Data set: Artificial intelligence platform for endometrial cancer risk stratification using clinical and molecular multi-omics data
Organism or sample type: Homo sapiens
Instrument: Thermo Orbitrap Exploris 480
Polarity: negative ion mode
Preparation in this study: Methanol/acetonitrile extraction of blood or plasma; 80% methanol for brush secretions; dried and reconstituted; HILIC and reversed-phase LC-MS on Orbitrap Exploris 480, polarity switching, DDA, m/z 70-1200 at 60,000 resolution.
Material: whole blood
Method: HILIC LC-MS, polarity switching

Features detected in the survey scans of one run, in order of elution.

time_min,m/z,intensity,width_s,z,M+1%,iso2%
0.91,281.101,8.4e6,7,1,12,-
0.91,80.919,6.5e6,11,-,-,-
0.91,85.066,4.5e6,7,-,-,-
0.91,80.920,3.2e6,5,-,-,-
0.91,377.200,2.2e6,11,-,-,-
0.91,335.074,1.9e6,7,-,-,-
0.91,188.111,1.8e6,5,-,-,-
0.91,313.119,1.1e6,8,-,-,-
0.91,236.078,1.1e6,4,-,-,-
0.91,185.013,9.9e5,6,-,-,-
0.91,151.026,9.8e5,10,-,-,-
0.91,284.223,9.2e5,6,-,-,-
0.92,333.185,3.5e6,7,-,-,-
0.92,315.127,2.6e6,22,2,47,-
0.92,597.501,2.6e6,9,-,-,-
0.92,360.196,2.3e6,7,-,-,-
0.92,583.256,2.0e6,7,1,39,-
0.92,453.232,2.0e6,7,-,-,-
0.92,375.184,2.0e6,5,-,-,-
0.92,297.075,1.2e6,5,-,-,-
0.92,480.278,1.2e6,6,-,-,-
0.92,305.179,1.0e6,5,-,-,-
0.92,85.029,7.4e5,12,-,-,-
0.92,321.243,6.9e5,7,-,-,-
0.94,425.200,6.8e6,10,1,27,-
0.94,280.116,3.0e6,8,-,-,-
0.94,340.996,2.7e6,5,-,-,-
0.94,211.059,2.5e6,11,-,-,-
0.94,233.067,2.5e6,12,-,-,-
0.94,342.993,1.8e6,5,-,-,-
0.94,190.029,1.7e6,15,-,-,-
0.94,247.083,1.1e6,3,-,-,-
0.94,152.019,1.0e6,11,-,-,-
0.94,391.179,9.4e5,20,-,-,-
0.95,178.054,6.3e6,8,-,-,-
0.95,221.131,4.9e6,4,-,-,-
0.95,401.200,4.5e6,10,1,24,-
0.95,309.171,1.8e6,5,-,-,-
0.95,267.085,1.7e6,7,-,-,-
0.95,243.044,1.6e6,10,-,-,-
0.95,562.492,1.2e6,14,-,-,-
0.95,218.024,9.7e5,18,-,-,-
0.95,482.294,9.1e5,4,-,-,-
0.95,496.274,9.0e5,3,-,-,-
0.95,381.138,7.6e5,21,-,-,-
0.96,187.134,8.0e6,5,1,13,-
0.96,192.946,6.9e6,7,-,-,-
0.96,143.108,5.7e6,7,-,-,-
0.96,167.108,4.2e6,7,-,-,-
0.96,183.103,3.5e6,9,-,-,-
0.96,148.956,3.4e6,6,-,-,-
0.96,552.273,3.3e6,3,1,29,-
0.96,147.066,1.7e6,18,-,-,-
0.96,153.019,1.6e6,7,-,-,-
0.96,437.150,1.1e6,13,-,-,-
0.96,111.020,8.1e5,9,-,-,-
0.97,455.247,5.8e6,11,-,-,-
0.97,179.997,5.4e6,23,1,13,-
0.97,528.273,4.6e6,4,1,31,-
0.97,531.442,4.2e6,18,1,43,-
0.97,282.067,3.8e6,10,-,-,-
0.97,241.181,2.8e6,7,-,-,-
0.97,239.165,2.8e6,6,-,-,-
0.97,202.051,2.3e6,9,-,-,-
0.97,71.050,1.6e6,11,-,-,-
0.97,267.197,1.1e6,7,-,-,-
0.97,402.889,1.0e6,6,-,-,-
0.97,236.105,9.6e5,7,-,-,-
0.97,394.971,9.2e5,7,-,-,-
0.97,400.892,9.0e5,5,-,-,-
0.97,600.394,8.8e5,3,-,-,-
0.97,181.098,8.7e5,28,-,-,-
0.97,570.482,7.3e5,7,-,-,-
0.98,99.009,5.6e6,10,-,-,-
0.98,579.440,4.5e6,11,-,-,-
0.98,177.034,3.6e6,11,-,-,-
0.98,561.488,2.7e6,11,-,-,-
0.98,561.414,2.1e6,9,1,39,-
0.98,315.254,2.0e6,5,-,-,-
0.98,533.457,1.5e6,15,1,44,-
0.98,395.153,1.2e6,13,-,-,-
0.98,270.955,1.1e6,10,-,-,-
0.98,457.331,9.5e5,6,-,-,-
0.98,252.197,8.4e5,11,-,-,-
0.98,405.374,7.1e5,14,-,-,-
0.99,207.008,7.9e6,22,-,-,-
0.99,508.304,2.6e6,3,-,-,-
0.99,505.426,2.6e6,18,1,42,-
0.99,581.455,1.6e6,11,1,58,-
0.99,190.087,9.9e5,22,-,-,-
0.99,479.410,9.9e5,11,-,-,-
0.99,191.013,9.3e5,16,-,-,-
0.99,209.118,6.6e5,5,-,-,-
1.00,556.445,4.4e6,20,-,-,-
1.00,216.045,4.4e6,11,-,-,-
1.00,506.289,2.0e6,5,-,-,-
1.00,121.102,1.9e6,8,-,-,-
1.00,87.045,1.5e6,13,-,-,-
1.00,243.197,1.2e6,9,-,-,-
1.00,138.971,1.2e6,20,-,-,-
